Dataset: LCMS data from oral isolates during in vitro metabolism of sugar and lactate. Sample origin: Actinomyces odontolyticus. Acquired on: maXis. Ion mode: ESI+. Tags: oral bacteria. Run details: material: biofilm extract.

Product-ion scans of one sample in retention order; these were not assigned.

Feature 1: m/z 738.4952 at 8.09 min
Peak m/z, intensity
717.5715, 5.45
709.2419, 5.68
704.1946, 6.70
665.1016, 6.48
650.0012, 6.02
645.0350, 7.04
644.0039, 12.61
623.0250, 6.02
617.1799, 5.68
616.1673, 10.80
615.1539, 8.75
614.1595, 11.47
600.7254, 7.50
572.1411, 6.93
535.9331, 6.25
509.9172, 7.50
498.9885, 6.02
468.4449, 7.39
463.1018, 5.91
441.2455, 6.14
438.2000, 22.84
437.2497, 6.25
437.1907, 100.00
427.1793, 5.45
386.0778, 5.68
358.3947, 6.93
324.2858, 7.50
180.1043, 6.59

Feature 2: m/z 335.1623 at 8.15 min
Peak m/z, intensity
335.1604, 100.00
333.2001, 9.86
319.2327, 8.86
317.2126, 7.86
313.2094, 8.36
299.2071, 8.03
292.1576, 9.03
283.9801, 10.37
279.0682, 8.86
275.2064, 7.86
266.0775, 13.05
258.1867, 9.53
257.1899, 7.53
257.0718, 10.53
255.1672, 7.69
251.0701, 11.54
222.0566, 9.70
212.0067, 11.37
207.0491, 11.37
204.0844, 7.36
184.9493, 9.20
181.0832, 7.86
177.0830, 7.69
161.0590, 10.53
159.0875, 7.69
158.0075, 8.86
107.0851, 10.37
100.0720, 11.54

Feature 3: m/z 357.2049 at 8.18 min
Peak m/z, intensity
357.1997, 100.00
355.1747, 8.73
350.9812, 8.22
340.0544, 8.39
339.2652, 8.56
339.1845, 7.53
337.2740, 6.68
327.6868, 10.96
322.3553, 8.05
318.9199, 6.68
316.1962, 8.05
314.9412, 8.39
310.2193, 7.70
299.0935, 10.61
291.2365, 8.56
291.0871, 10.96
284.0652, 10.61
266.0613, 10.10
236.9700, 6.16
233.0162, 11.47
226.1681, 8.56
211.0921, 10.27
201.0537, 9.08
194.0913, 7.53
174.0847, 5.31
150.1353, 6.16
134.9967, 8.22

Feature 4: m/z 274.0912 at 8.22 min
Peak m/z, intensity
274.0905, 27.64
247.2064, 8.29
243.0685, 9.43
230.9533, 8.13
229.1920, 7.97
226.0663, 8.45
214.9115, 7.97
212.0155, 9.75
199.0916, 9.59
182.9062, 10.41
178.1280, 9.27
172.1149, 8.29
169.9684, 8.62
163.0300, 7.81
161.1096, 8.62
156.1368, 9.43
152.0630, 8.94
149.0254, 8.29
141.1372, 8.45
140.1423, 38.87
139.1369, 100.00
136.0045, 8.94
123.0350, 9.27
119.0892, 8.94
116.0488, 11.71
110.0942, 17.08
97.0883, 8.94
96.0806, 21.79

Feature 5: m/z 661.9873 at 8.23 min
Peak m/z, intensity
660.2654, 14.22
659.9774, 19.76
641.0093, 14.22
632.8495, 11.33
627.2795, 14.22
620.1920, 20.73
619.1746, 38.79
618.1762, 77.10
617.1784, 100.00
581.8335, 11.80
577.1528, 11.08
574.4690, 11.08
559.1685, 30.59
557.1460, 19.27
508.9650, 12.29
504.1543, 13.01
484.8202, 13.01
472.9527, 11.08
430.0676, 14.22
388.8907, 13.73
373.1429, 11.08
369.1976, 11.57
350.9700, 15.42
345.1963, 11.33
342.2077, 11.33
334.8260, 12.77
262.9831, 13.26
133.9720, 13.73

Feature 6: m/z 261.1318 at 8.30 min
Peak m/z, intensity
261.1298, 100.00
259.1196, 6.07
256.8933, 10.19
255.0593, 9.76
245.1955, 13.67
244.9961, 6.73
244.0656, 6.51
238.9440, 8.25
222.1830, 10.63
220.1096, 11.93
219.9945, 8.89
189.0506, 7.16
163.1521, 8.46
158.8994, 7.37
156.9810, 11.71
151.0292, 5.21
149.0741, 10.41
137.0463, 10.85
134.9783, 13.01
101.9502, 11.28

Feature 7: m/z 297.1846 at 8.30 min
Peak m/z, intensity
295.1657, 6.20
282.2774, 100.00
280.1799, 6.74
279.0683, 11.86
269.1902, 5.66
258.0142, 8.22
257.2418, 15.50
255.2786, 7.01
253.1526, 6.87
251.0734, 6.34
247.2476, 9.16
234.9401, 7.41
233.0709, 7.28
231.2076, 6.74
214.9174, 6.87
211.0950, 7.82
204.9355, 6.20
198.0988, 6.47
191.0287, 5.66
174.9734, 7.55
158.9546, 6.06
135.1194, 7.55
135.0800, 9.16
134.1057, 7.55
132.0327, 7.41
121.1045, 7.95
118.0880, 14.28
100.0765, 8.36

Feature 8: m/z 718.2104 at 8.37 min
Peak m/z, intensity
718.2059, 37.87
675.1753, 7.62
674.1738, 19.32
672.1812, 11.96
660.1952, 14.56
659.1871, 8.58
658.1839, 42.72
657.1876, 7.02
656.1805, 7.71
635.1896, 6.32
634.1813, 9.62
633.1680, 37.87
632.1717, 72.46
631.1632, 13.17
616.1393, 7.19
614.1587, 6.15
603.1672, 6.93
589.1459, 7.80
587.1609, 7.71
574.1661, 15.16
573.1605, 12.83
572.1495, 9.27
571.1690, 8.32
544.1585, 7.71
399.0674, 8.67
338.1068, 18.80
337.1041, 100.00
292.9882, 6.07

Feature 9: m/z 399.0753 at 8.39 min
Peak m/z, intensity
399.0737, 100.00
385.1555, 11.91
383.0727, 14.83
379.2998, 12.81
377.6505, 16.86
377.0049, 12.13
372.2208, 11.91
368.9796, 12.36
366.9868, 12.59
364.2789, 11.69
356.9945, 11.69
337.1167, 13.93
334.3927, 12.59
285.0585, 12.59
258.8875, 12.36
243.0840, 11.24
240.1421, 11.46
232.9766, 15.50
215.0192, 13.26
213.0396, 11.46
202.1670, 12.59
197.0118, 19.32
178.9978, 30.10
160.9897, 37.52
160.1158, 16.86
149.0602, 35.50
135.1147, 11.69
105.0323, 23.14

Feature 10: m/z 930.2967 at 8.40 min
Peak m/z, intensity
922.6569, 3.27
867.2525, 2.99
758.8792, 2.64
737.6592, 3.68
737.2322, 2.70
712.5425, 2.41
683.0567, 3.91
634.2048, 3.27
632.9196, 2.70
618.1797, 15.05
617.9784, 2.41
617.1786, 54.10
616.6334, 2.41
616.1754, 100.00
616.0987, 2.87
615.1967, 3.85
614.1801, 14.42
601.4378, 2.81
568.9301, 2.47
557.1611, 4.77
520.8916, 2.81
509.8768, 2.47
490.9171, 2.99
484.9210, 3.33
466.9515, 3.22
337.1045, 6.77
298.1443, 2.87
247.0187, 2.70

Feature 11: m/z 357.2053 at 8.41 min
Peak m/z, intensity
357.2042, 100.00
355.2800, 11.74
355.0721, 9.85
351.1715, 9.85
346.0844, 13.00
341.1741, 9.22
339.1883, 9.44
337.1462, 11.53
337.0621, 10.06
332.0424, 10.27
328.1158, 16.98
314.3094, 12.57
314.2057, 13.62
314.0307, 12.79
309.0882, 14.26
295.1999, 14.26
294.0214, 12.16
288.9199, 10.90
235.1080, 10.06
227.9164, 11.74
227.0579, 11.11
193.0890, 10.90
184.9386, 12.57
158.9521, 11.53
149.0602, 23.47
141.1490, 9.85
130.0416, 13.21
97.9669, 10.69

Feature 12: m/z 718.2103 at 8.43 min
Peak m/z, intensity
718.2095, 42.99
716.1995, 7.08
674.1815, 19.15
660.1840, 15.25
659.1898, 44.58
658.1852, 100.00
644.1779, 5.85
643.1607, 6.21
634.1743, 9.97
633.1708, 31.79
632.1700, 89.89
631.1681, 24.63
630.1738, 17.27
617.1432, 10.33
615.1629, 8.74
603.1656, 9.61
601.1833, 5.78
599.1754, 12.43
575.1676, 7.37
574.1650, 5.78
573.1579, 13.87
571.1865, 6.36
559.1379, 14.38
558.1244, 6.07
532.1578, 6.00
531.1409, 9.03
522.1404, 6.72
337.1013, 12.87

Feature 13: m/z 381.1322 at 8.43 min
Peak m/z, intensity
381.1307, 100.00
379.1643, 4.66
377.9485, 5.74
369.0256, 4.49
361.0143, 5.33
359.2129, 5.16
352.1380, 4.74
351.0255, 4.91
349.0117, 4.33
346.2769, 3.66
343.2230, 4.08
343.1220, 6.24
341.1983, 8.73
341.1594, 3.49
341.1190, 3.58
338.9831, 4.08
338.0964, 3.49
313.2037, 3.49
301.2037, 4.91
295.1902, 4.49
284.0406, 6.16
266.0581, 5.33
245.9346, 4.91
234.9676, 3.83
214.0547, 3.74
194.9768, 5.33
158.9847, 4.99
150.0622, 3.83

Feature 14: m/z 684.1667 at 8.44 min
Peak m/z, intensity
658.1865, 22.45
658.1516, 12.73
657.4866, 14.12
657.1784, 34.03
656.2778, 12.96
656.1664, 100.00
648.0850, 14.59
643.0284, 14.36
638.1629, 21.53
622.0257, 12.27
616.2037, 13.43
601.5844, 12.27
576.9905, 14.36
564.7701, 12.73
544.1470, 12.50
537.1411, 11.80
530.0294, 12.96
522.1340, 12.96
521.1370, 17.36
515.0806, 12.04
498.1888, 16.89
496.1343, 11.80
494.9116, 11.80
463.5347, 17.13
373.2161, 12.04
337.0971, 34.72
185.1037, 12.96
133.0798, 15.73

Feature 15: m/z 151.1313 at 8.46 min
Peak m/z, intensity
151.1297, 26.44
149.1177, 1.92
149.0594, 5.35
148.1036, 1.67
138.0920, 1.88
136.1061, 17.28
135.1299, 2.40
135.1038, 100.00
134.0960, 29.60
134.0365, 2.14
132.0046, 2.27
129.0607, 1.28
124.0747, 2.10
123.0990, 1.37
122.0945, 3.34
121.0869, 2.14
121.0300, 2.23
120.1035, 2.78
120.0816, 4.53
119.0762, 2.01
118.9828, 1.67
110.0107, 2.40
107.0705, 5.43
106.0681, 4.37
104.0480, 2.31
103.0583, 1.46
95.0674, 2.01
94.0630, 2.78

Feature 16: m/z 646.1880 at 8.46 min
Peak m/z, intensity
646.1869, 31.86
644.2097, 10.85
644.0110, 100.00
631.1647, 13.37
613.4599, 5.93
612.2371, 5.22
604.3893, 5.53
591.4644, 6.53
582.2471, 5.43
574.9795, 8.04
572.1514, 7.44
570.1507, 6.03
553.6680, 5.83
535.1963, 5.03
523.1606, 5.33
516.2283, 6.13
498.8730, 5.83
479.5542, 5.63
476.1800, 5.13
391.0404, 6.13
372.0673, 5.63
346.9882, 6.63
337.1079, 9.25
329.2197, 5.53
310.9909, 5.33
308.2524, 5.22
295.1041, 6.93
158.9395, 5.43

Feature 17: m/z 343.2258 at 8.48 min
Peak m/z, intensity
343.2247, 100.00
341.2845, 12.76
341.2055, 71.58
341.1740, 10.74
341.1299, 10.06
333.7380, 14.32
327.3080, 9.62
326.3085, 28.86
325.2093, 10.74
318.1917, 14.32
313.9177, 15.44
301.1769, 11.86
297.1006, 10.96
289.2530, 8.95
286.1946, 15.44
281.0065, 10.29
271.8906, 9.84
270.1313, 10.74
226.9289, 14.32
213.1616, 10.74
208.9952, 9.62
201.1073, 8.72
193.9721, 12.30
187.0202, 9.39
175.0576, 14.54
163.0732, 11.86
152.9453, 12.52
121.0628, 11.86

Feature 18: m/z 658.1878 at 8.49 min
Peak m/z, intensity
656.1674, 8.37
651.8851, 4.45
634.1916, 6.30
619.1796, 4.97
618.1789, 10.01
617.1766, 34.11
616.1749, 100.00
614.1806, 6.97
599.0828, 4.67
558.1661, 19.95
557.1572, 31.88
556.1526, 4.82
497.2296, 4.08
466.5258, 4.52
381.8739, 4.60
374.1393, 4.08
344.2256, 5.93
343.2578, 4.52
343.2228, 15.49
343.1840, 6.52
341.2048, 7.34
337.1047, 4.15
329.2070, 6.97
314.1293, 4.08
292.8860, 4.23
265.9769, 5.34
259.9645, 6.15
210.1534, 4.45

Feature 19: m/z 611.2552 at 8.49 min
Peak m/z, intensity
601.9943, 38.40
598.5422, 38.40
557.1583, 43.70
555.1672, 100.00
551.0066, 35.77
547.9882, 32.45
521.2551, 33.11
507.2378, 37.08
496.1537, 62.89
495.2336, 41.72
493.2240, 41.72
486.9829, 48.34
482.1421, 33.76
474.1870, 39.75
448.2166, 36.43
429.0323, 39.75
384.1563, 41.72
361.9829, 52.29
351.0855, 39.06
342.1819, 42.38
337.1051, 39.75
336.8611, 34.45
314.0447, 41.06
293.1653, 42.38
285.1753, 53.66
235.2025, 41.72
224.8530, 34.45
215.0253, 62.89

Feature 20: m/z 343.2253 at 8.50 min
Peak m/z, intensity
343.2222, 100.00
341.2080, 17.33
341.1666, 5.24
334.2836, 4.86
326.3043, 5.14
323.2133, 4.57
321.1129, 6.48
320.2184, 4.76
318.7173, 6.29
305.1574, 4.10
305.1053, 4.86
300.1649, 6.29
295.2101, 4.19
295.0015, 6.67
285.1451, 4.19
260.9249, 4.67
257.0081, 4.48
256.1601, 4.86
227.0518, 4.76
209.9332, 5.62
209.0585, 6.76
204.0617, 4.28
197.9391, 4.57
173.0857, 5.43
164.0786, 4.67
163.0758, 5.05
151.0120, 4.67
105.0274, 4.28

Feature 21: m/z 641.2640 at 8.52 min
Peak m/z, intensity
641.2612, 66.65
609.2329, 45.36
601.1476, 27.32
581.2087, 26.86
563.1158, 29.17
561.9499, 33.79
560.9030, 26.86
554.2816, 28.25
537.2516, 26.86
517.7125, 29.17
494.1848, 36.11
489.8858, 31.03
487.9408, 27.32
477.1817, 31.47
476.1743, 100.00
461.0143, 27.78
458.1652, 52.78
450.2057, 26.86
435.7197, 27.32
404.9919, 30.57
398.1418, 29.17
397.1046, 31.47
388.1571, 29.17
372.8700, 28.25
343.2135, 31.47
306.1169, 26.86
142.9350, 31.93
142.1557, 29.17

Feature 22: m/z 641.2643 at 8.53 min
Peak m/z, intensity
638.2480, 33.02
609.2330, 25.23
602.0192, 28.90
596.1151, 24.76
494.1973, 45.39
477.1877, 25.68
476.1791, 100.00
458.1681, 49.06
450.2039, 25.23
434.1840, 26.14
426.1804, 27.99
403.1378, 26.59
385.1478, 25.68
366.2552, 27.51
345.1593, 35.32
344.8747, 26.59
343.1260, 28.90
337.0985, 38.99
323.1010, 24.76
314.1329, 27.99
306.1199, 25.23
297.1418, 28.90
295.1075, 24.76
253.0924, 27.51
243.1243, 28.90
225.1008, 28.90
200.9492, 28.90
192.0588, 23.85

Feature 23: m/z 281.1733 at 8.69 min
Peak m/z, intensity
281.1736, 100.00
265.2157, 8.12
263.2026, 7.28
261.1467, 7.45
257.0193, 10.49
253.9797, 8.46
240.9910, 12.18
234.0228, 10.15
231.0184, 7.62
226.0543, 11.00
225.1068, 8.46
225.0351, 11.00
224.9754, 8.46
224.9277, 7.95
224.0381, 24.88
223.0899, 11.00
211.0950, 8.12
188.0149, 9.47
182.1077, 9.64
180.9573, 10.49
175.0207, 18.95
165.1255, 7.28
149.0206, 8.97
144.9454, 9.14
143.1421, 8.46
136.9274, 20.98
130.0687, 7.28
124.0216, 9.99

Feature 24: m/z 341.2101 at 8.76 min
Peak m/z, intensity
341.2050, 100.00
339.2838, 21.47
339.2049, 27.95
326.3074, 22.17
319.3324, 12.47
303.1341, 11.78
299.2898, 12.47
286.1374, 14.09
285.2212, 11.55
283.0755, 11.32
282.2770, 74.12
265.1824, 12.47
262.1834, 11.55
248.9587, 11.55
247.1189, 13.16
242.0488, 12.47
238.2492, 11.08
226.9859, 17.09
222.0270, 13.85
207.9522, 12.01
206.9632, 12.01
199.1225, 16.63
189.1628, 13.85
163.0751, 11.55
161.1324, 11.78
150.1256, 14.78
144.0770, 13.62
138.0289, 12.24

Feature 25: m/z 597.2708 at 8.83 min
Peak m/z, intensity
597.2718, 100.00
580.2712, 20.00
550.1993, 16.71
549.2194, 15.53
547.2018, 16.13
532.8927, 18.21
531.9788, 14.93
524.2369, 20.90
523.2273, 17.61
521.6964, 18.51
521.2329, 15.82
509.2035, 14.62
508.2066, 14.93
505.2100, 16.71
494.2746, 17.61
488.1963, 14.33
438.7497, 14.62
416.2110, 19.70
393.9570, 15.82
385.8945, 17.91
337.1135, 14.33
331.0461, 14.62
325.1522, 16.13
287.1350, 14.62
285.2361, 15.82
273.1262, 14.33
213.1008, 20.30
146.0595, 17.91

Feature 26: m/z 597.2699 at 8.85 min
Peak m/z, intensity
597.2653, 100.00
594.4354, 11.65
583.2542, 16.16
567.2158, 22.18
565.2481, 12.03
565.2128, 12.03
561.2429, 11.09
560.2904, 11.47
535.1874, 12.96
523.2271, 13.16
523.0199, 11.28
510.2183, 12.96
507.7269, 10.71
494.1992, 11.47
451.8901, 12.41
449.2077, 12.78
428.1962, 10.53
388.0672, 11.65
353.2370, 12.60
352.2913, 12.60
311.1420, 12.60
304.9804, 10.71
277.1799, 10.53
273.1129, 13.34
245.1519, 10.71
211.2021, 10.90
139.0714, 14.66
135.0107, 11.09

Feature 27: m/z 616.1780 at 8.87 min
Peak m/z, intensity
616.1744, 100.00
614.1831, 10.35
563.6357, 3.41
559.1603, 9.90
558.1672, 30.27
557.1596, 72.36
556.1785, 5.33
556.1508, 4.24
555.1656, 5.40
553.3827, 4.18
545.1550, 3.53
543.1373, 4.95
536.7447, 4.43
499.1581, 11.25
498.1469, 11.05
457.9302, 4.75
441.1371, 4.56
385.1714, 3.34
380.9491, 3.73
365.1365, 3.86
343.2248, 3.73
341.2367, 3.47
317.2057, 3.41
298.1479, 3.60
264.0882, 3.66
244.9276, 3.41
164.0838, 4.18
117.0932, 3.73

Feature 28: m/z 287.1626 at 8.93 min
Peak m/z, intensity
287.1612, 100.00
270.1869, 10.76
263.1123, 8.52
254.8813, 8.37
254.1129, 9.12
251.1711, 8.82
246.0095, 8.07
229.1566, 7.77
228.1417, 9.42
223.1464, 8.22
219.9678, 9.27
199.1422, 8.22
197.1308, 9.42
190.9434, 9.42
180.9547, 9.12
179.1068, 8.97
175.1498, 9.86
173.1380, 7.77
171.0859, 9.56
166.9694, 7.48
160.1234, 7.48
159.0775, 7.92
145.0749, 8.22
142.0750, 9.56
128.0656, 11.96
107.0481, 9.56
105.0662, 8.37
95.0868, 10.02

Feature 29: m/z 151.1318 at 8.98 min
Peak m/z, intensity
151.1301, 16.56
148.1110, 1.66
143.1779, 1.20
137.1119, 5.21
136.1068, 14.41
136.0022, 1.84
135.1042, 100.00
134.0959, 25.74
133.8477, 1.35
131.9984, 1.53
128.9861, 1.90
122.0950, 1.62
122.0613, 1.62
121.0874, 1.93
120.0806, 10.70
119.0763, 1.17
112.0112, 2.08
109.0880, 1.23
106.0609, 1.69
104.0548, 2.02
103.0544, 2.15
91.0570, 2.12

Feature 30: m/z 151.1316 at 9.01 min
Peak m/z, intensity
151.1301, 29.26
148.1133, 1.61
147.9753, 2.07
137.1488, 1.53
137.1107, 2.41
136.1694, 1.80
136.1070, 32.27
136.0509, 1.57
135.1037, 100.00
134.0958, 39.30
133.0959, 1.92
132.0017, 2.37
122.0954, 2.34
121.0825, 3.91
120.1101, 4.52
120.0803, 12.07
119.0763, 1.46
119.0176, 1.69
118.0577, 2.45
115.0519, 1.84
107.9581, 1.38
107.0831, 2.41
107.0666, 2.30
106.0673, 2.11
93.0725, 2.45
92.8989, 1.88
91.0551, 2.34
69.9449, 1.49

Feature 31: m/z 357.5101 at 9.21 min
Peak m/z, intensity
355.1811, 58.68
350.2843, 81.37
339.2028, 57.37
321.1415, 78.68
316.2316, 78.68
313.1883, 58.68
309.0811, 57.37
307.2155, 100.00
301.2036, 49.36
293.9872, 66.68
290.1507, 49.36
263.2349, 52.02
256.9666, 72.03
254.0663, 54.67
240.9106, 74.72
229.1769, 58.68
224.9635, 70.68
215.1362, 65.37
211.0950, 72.03
202.9573, 85.34
190.9076, 73.37
188.1077, 50.67
180.1391, 68.02
177.0009, 52.02
175.9197, 66.68
165.1664, 69.37
141.0001, 69.37
130.1573, 64.02

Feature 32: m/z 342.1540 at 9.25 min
Peak m/z, intensity
342.1515, 100.00
340.3952, 4.55
340.3145, 3.81
331.2016, 3.23
328.1770, 4.31
326.3029, 5.30
324.2985, 3.23
321.9909, 4.47
318.1172, 4.31
316.2211, 5.46
311.9780, 6.87
305.2132, 4.14
301.1623, 5.46
299.2278, 3.48
286.1888, 8.53
285.1140, 4.80
284.1136, 12.34
279.9667, 3.31
273.0931, 3.31
265.1856, 4.31
195.0435, 4.47
183.1432, 4.22
169.0253, 6.87
164.0769, 10.02
163.0756, 19.37
116.0510, 4.06
106.0354, 5.71
105.0340, 11.18

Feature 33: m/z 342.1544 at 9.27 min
Peak m/z, intensity
342.1520, 100.00
340.2280, 3.92
327.1432, 4.23
318.2701, 2.56
318.1281, 2.56
314.1649, 2.56
295.0769, 3.39
287.1922, 2.87
286.1829, 3.97
285.1071, 2.87
284.1102, 9.50
270.9727, 2.66
213.1589, 2.45
202.9574, 3.60
196.1151, 6.32
183.9980, 2.82
180.1312, 2.77
169.0264, 8.72
165.0770, 2.45
164.0780, 5.33
163.1223, 2.61
163.0746, 65.92
158.9245, 2.66
156.1461, 3.03
130.9350, 3.34
116.0489, 3.29
106.0372, 5.54
105.0324, 28.47

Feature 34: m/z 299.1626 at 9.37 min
Peak m/z, intensity
299.1606, 100.00
283.2082, 15.03
282.1889, 10.30
281.1873, 31.98
277.1201, 12.02
261.1297, 24.46
258.2820, 17.81
248.2370, 10.08
242.9692, 13.09
239.2396, 13.95
239.1994, 12.02
239.1455, 10.08
236.0395, 14.38
230.9187, 13.53
220.1804, 13.09
203.9537, 13.31
202.8921, 13.73
190.9819, 11.37
188.0204, 12.23
187.1128, 12.88
185.1398, 10.52
181.0939, 11.37
165.0667, 10.30
157.1007, 12.02
150.0403, 14.16
139.1042, 9.66
133.1057, 10.52
96.0889, 10.52

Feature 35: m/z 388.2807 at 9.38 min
Peak m/z, intensity
388.2795, 100.00
386.2696, 12.55
383.0494, 8.70
367.9330, 12.35
367.2881, 9.11
367.1775, 8.70
346.0621, 11.94
345.2074, 8.30
344.1212, 10.93
342.0164, 9.31
334.9061, 8.30
331.2196, 13.16
327.1923, 16.20
323.1848, 8.30
314.9235, 10.53
303.8656, 8.30
273.0766, 9.31
269.0301, 14.17
261.0825, 11.54
261.0181, 9.11
250.9409, 11.13
246.8342, 10.73
232.9888, 11.54
211.0979, 12.15
204.9810, 8.50
149.0230, 12.15
143.0921, 12.15
116.9704, 13.96

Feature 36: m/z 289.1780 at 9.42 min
Peak m/z, intensity
289.1765, 100.00
287.3168, 20.41
287.1986, 12.70
287.1583, 12.70
280.1264, 14.28
270.2032, 10.66
269.3141, 10.43
269.2242, 19.27
269.1951, 12.47
265.8990, 11.79
254.8653, 10.66
249.1534, 12.47
241.1887, 13.61
233.1316, 14.73
231.2120, 13.83
231.1818, 13.38
203.1047, 15.87
201.1609, 11.79
201.0931, 10.88
194.9211, 13.83
185.0982, 10.43
172.0764, 11.11
165.0692, 15.20
165.0027, 14.06
148.0842, 11.34
147.1195, 14.73
132.9259, 13.83
117.0694, 10.43

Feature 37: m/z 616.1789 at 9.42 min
Peak m/z, intensity
616.1759, 100.00
614.1751, 12.94
571.4725, 7.79
559.1670, 16.32
558.1625, 27.64
557.1605, 50.44
540.1385, 7.35
518.3103, 7.94
499.1619, 8.53
498.1502, 21.62
490.7495, 9.41
438.3240, 7.65
415.9223, 8.97
364.1823, 7.79
349.9602, 7.79
346.2490, 16.17
345.2340, 27.49
345.1925, 7.94
344.2260, 14.71
343.2262, 64.70
342.2078, 19.26
341.2046, 44.26
313.0474, 8.09
294.2386, 26.46
293.0393, 7.94
248.9932, 11.77
172.1156, 9.70
146.0930, 10.00

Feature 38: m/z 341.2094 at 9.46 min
Peak m/z, intensity
341.2057, 100.00
339.3493, 8.76
323.2025, 8.93
321.9193, 7.14
312.0305, 8.76
311.0855, 11.04
309.2385, 13.48
307.0550, 7.63
301.2139, 7.14
301.1379, 8.93
298.1855, 9.09
286.2113, 7.46
277.9622, 9.42
235.0712, 7.31
219.9913, 8.93
203.0253, 6.98
186.9330, 7.63
171.1196, 8.28
165.0896, 6.82
163.0757, 9.74
159.0222, 7.31
149.0302, 8.28
145.1012, 9.58
123.9639, 12.01
123.1167, 9.25
119.0849, 10.06
105.0335, 7.14
101.9521, 8.28

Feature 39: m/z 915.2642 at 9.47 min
Peak m/z, intensity
851.9359, 6.15
835.8523, 6.02
834.4317, 5.77
817.9686, 5.77
811.7989, 9.03
803.9193, 5.52
759.2134, 7.40
752.7620, 6.52
743.4105, 5.27
711.0555, 5.27
656.5170, 5.90
650.1736, 5.52
645.0089, 7.28
644.0081, 30.74
639.9885, 7.03
591.8272, 6.90
557.2184, 5.65
514.8183, 5.40
447.1680, 7.53
385.8940, 6.90
329.1293, 5.65
320.9417, 6.65
315.0117, 8.65
309.1160, 5.65
299.7339, 5.27
296.2401, 6.90
295.2443, 12.93
294.2390, 100.00

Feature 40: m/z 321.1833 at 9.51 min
Peak m/z, intensity
321.1798, 100.00
319.3147, 9.54
319.2238, 13.62
302.0679, 8.18
301.2219, 8.01
292.0659, 11.07
285.2156, 16.36
280.0500, 8.69
274.0872, 8.35
271.8907, 8.01
263.1877, 7.84
249.0624, 10.22
246.8906, 8.01
243.2113, 10.39
240.1576, 12.27
234.1660, 9.54
231.1728, 10.05
228.0667, 10.22
218.9743, 9.03
201.1638, 9.71
191.1415, 11.07
177.0858, 10.39
169.1004, 8.52
149.1324, 9.20
147.1183, 8.52
131.0886, 10.90
109.1005, 8.86
103.0544, 9.88

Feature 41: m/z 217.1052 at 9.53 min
Peak m/z, intensity
217.1042, 100.00
215.1013, 15.84
208.0200, 5.97
195.0102, 15.64
194.0997, 13.38
193.0005, 6.79
169.0874, 8.23
164.0991, 10.70
158.9621, 8.64
148.9842, 7.61
144.9743, 6.59
138.9986, 9.26
125.9863, 10.91
111.0821, 5.35
105.0662, 7.61
104.0102, 10.91
101.9502, 12.35
98.9583, 6.38

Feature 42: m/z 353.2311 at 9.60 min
Peak m/z, intensity
353.2298, 100.00
337.3268, 14.79
336.3342, 17.24
332.3180, 9.05
313.2134, 14.07
311.1910, 12.65
295.9628, 7.18
293.1177, 10.20
287.2325, 6.46
285.2392, 7.04
268.2375, 8.19
265.2374, 7.18
256.2111, 6.90
233.9802, 11.78
219.9914, 7.90
204.0861, 10.06
197.0117, 6.75
194.1911, 6.46
191.0506, 9.48
184.0718, 10.20
176.9400, 9.77
172.1130, 8.33
164.0736, 7.18
163.0714, 28.15
133.0889, 9.77
113.1345, 8.04
113.0858, 8.19
105.0351, 7.33

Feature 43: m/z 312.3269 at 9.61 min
Peak m/z, intensity
312.3252, 100.00
294.3080, 7.12
294.1476, 19.41
293.2369, 6.63
293.1586, 6.14
292.1372, 14.00
291.1448, 14.50
288.9146, 14.50
280.9398, 8.11
265.2601, 11.55
260.9795, 8.60
258.9804, 6.63
249.9236, 11.30
242.9413, 11.05
240.2655, 7.86
237.1017, 10.32
236.8750, 7.37
212.9583, 6.63
197.0134, 15.23
185.0549, 6.39
181.1716, 16.21
175.0365, 12.54
160.9884, 16.71
155.9702, 11.05
149.1323, 14.75
149.0603, 17.44

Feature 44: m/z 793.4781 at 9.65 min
Peak m/z, intensity
793.4733, 100.00
791.6097, 14.82
790.4565, 12.27
776.2196, 13.89
769.9888, 12.04
756.8927, 12.27
717.0227, 17.13
714.2968, 14.82
657.2672, 12.50
640.2205, 13.20
582.8229, 14.36
511.3520, 13.43
470.1998, 12.50
459.9424, 12.27
456.1262, 16.89
454.2834, 12.27
453.1515, 12.73
434.2214, 12.96
366.1457, 13.20
365.1402, 35.18
361.0786, 12.04
331.2088, 14.36
299.1865, 14.36
287.1786, 12.50
278.1681, 12.73
233.1073, 14.59
149.1008, 12.27
133.0854, 12.04

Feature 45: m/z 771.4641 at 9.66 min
Peak m/z, intensity
771.4610, 100.00
769.7679, 12.07
769.2545, 13.92
768.9730, 16.00
767.9689, 14.61
747.9705, 13.45
747.0728, 17.64
735.8660, 11.60
728.4321, 12.30
727.9310, 25.76
724.9804, 12.30
711.2258, 12.99
706.4254, 13.92
429.8531, 11.60
427.1001, 18.80
426.3284, 13.68
406.2425, 11.37
397.2458, 11.37
380.2967, 16.24
365.1340, 36.89
293.0735, 12.99
266.1718, 15.08
244.0500, 12.07
177.1096, 13.92
147.0713, 11.60
137.0952, 11.60
134.0919, 15.31
121.0651, 13.45

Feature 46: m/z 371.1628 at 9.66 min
Peak m/z, intensity
371.1590, 100.00
354.3307, 16.39
353.3237, 21.51
352.3170, 26.34
351.1677, 45.43
348.9951, 18.27
341.1494, 19.63
336.2989, 20.43
335.2952, 19.36
334.2582, 16.13
333.9490, 16.13
332.2491, 17.47
331.2052, 16.93
322.1588, 20.43
318.9911, 17.74
310.3109, 28.76
300.9482, 18.54
300.0650, 17.47
266.2367, 19.63
243.9381, 22.05
243.0996, 15.86
228.1962, 18.01
221.1886, 16.13
189.1792, 15.86
149.1299, 16.13
124.9898, 19.36
97.1021, 16.66
95.0849, 33.33

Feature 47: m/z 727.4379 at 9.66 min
Peak m/z, intensity
727.4291, 76.04
725.4781, 14.61
725.4452, 13.35
725.0922, 14.86
705.1247, 13.60
688.0071, 12.84
683.8932, 20.90
683.3898, 22.92
595.1632, 14.86
554.8113, 12.84
542.4955, 14.61
531.3589, 16.12
529.3790, 13.35
485.2928, 16.87
386.2774, 13.09
384.1057, 16.87
381.1089, 16.37
366.1388, 16.37
365.1371, 100.00
355.2295, 14.11
336.1420, 14.36
331.1907, 13.86
287.1853, 15.86
274.2454, 13.86
179.0003, 12.84
172.1131, 18.39
144.0770, 17.64
102.0688, 17.64

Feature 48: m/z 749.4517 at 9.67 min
Peak m/z, intensity
749.4456, 100.00
747.9106, 7.66
747.4777, 7.66
747.3828, 8.33
746.9730, 12.29
738.9454, 8.19
723.9780, 7.66
707.2844, 8.98
705.9833, 7.14
705.9056, 14.40
705.4172, 10.30
698.3555, 9.38
563.8623, 7.66
548.6082, 8.06
496.2406, 7.40
466.0894, 7.14
428.1054, 7.53
383.2364, 9.51
376.1553, 7.40
362.7596, 9.25
351.9401, 7.53
310.3140, 7.53
265.1597, 7.93
221.1353, 7.14
184.0762, 8.19
177.1175, 10.30
133.0844, 7.14
121.0629, 7.00

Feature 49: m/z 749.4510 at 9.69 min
Peak m/z, intensity
749.4444, 100.00
747.4631, 12.68
733.6704, 13.43
713.4452, 11.38
712.3621, 11.38
709.3748, 11.94
708.3040, 15.30
707.2997, 18.84
706.9227, 15.11
705.9321, 12.68
705.7168, 11.75
705.4205, 21.27
704.2161, 11.01
653.8583, 11.01
568.0002, 10.44
521.9552, 13.62
462.2202, 12.13
404.2718, 12.32
386.1784, 11.75
365.1354, 30.23
312.0026, 13.62
291.2468, 12.13
245.8597, 11.19
221.1501, 10.64
186.1178, 11.19
177.1096, 11.01
147.0979, 10.82
144.0746, 11.38

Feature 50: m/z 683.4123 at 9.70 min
Peak m/z, intensity
683.4052, 66.41
681.4218, 13.28
680.4520, 8.53
665.6512, 7.79
656.1691, 11.57
654.0619, 7.92
646.8190, 9.99
641.8431, 7.79
641.1122, 7.92
640.9006, 9.63
639.8815, 8.77
621.3524, 7.92
366.1363, 48.49
365.1801, 8.40
365.1350, 100.00
343.2206, 16.56
342.2092, 18.88
341.2046, 10.23
338.0969, 8.89
331.1980, 8.77
318.2664, 7.67
293.2064, 9.74
291.2338, 8.16
267.1142, 7.79
265.1539, 8.04
247.2002, 8.65
146.0906, 8.77
133.0833, 7.67

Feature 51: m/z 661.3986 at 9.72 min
Peak m/z, intensity
661.3948, 100.00
659.6880, 13.33
659.3795, 22.40
659.3411, 21.47
639.3649, 12.59
619.2954, 13.89
617.8671, 11.67
614.6586, 13.70
598.9564, 11.11
597.1605, 12.03
567.4977, 11.29
538.6182, 11.85
500.7419, 11.29
397.2318, 11.11
366.1384, 26.47
365.1342, 91.47
364.9159, 16.29
364.7829, 12.78
364.1711, 17.03
341.2076, 63.87
317.1809, 11.48
291.2284, 11.67
288.1778, 11.85
221.1324, 20.73
199.1253, 14.07
172.1209, 12.78
165.0938, 11.85
163.0759, 11.29
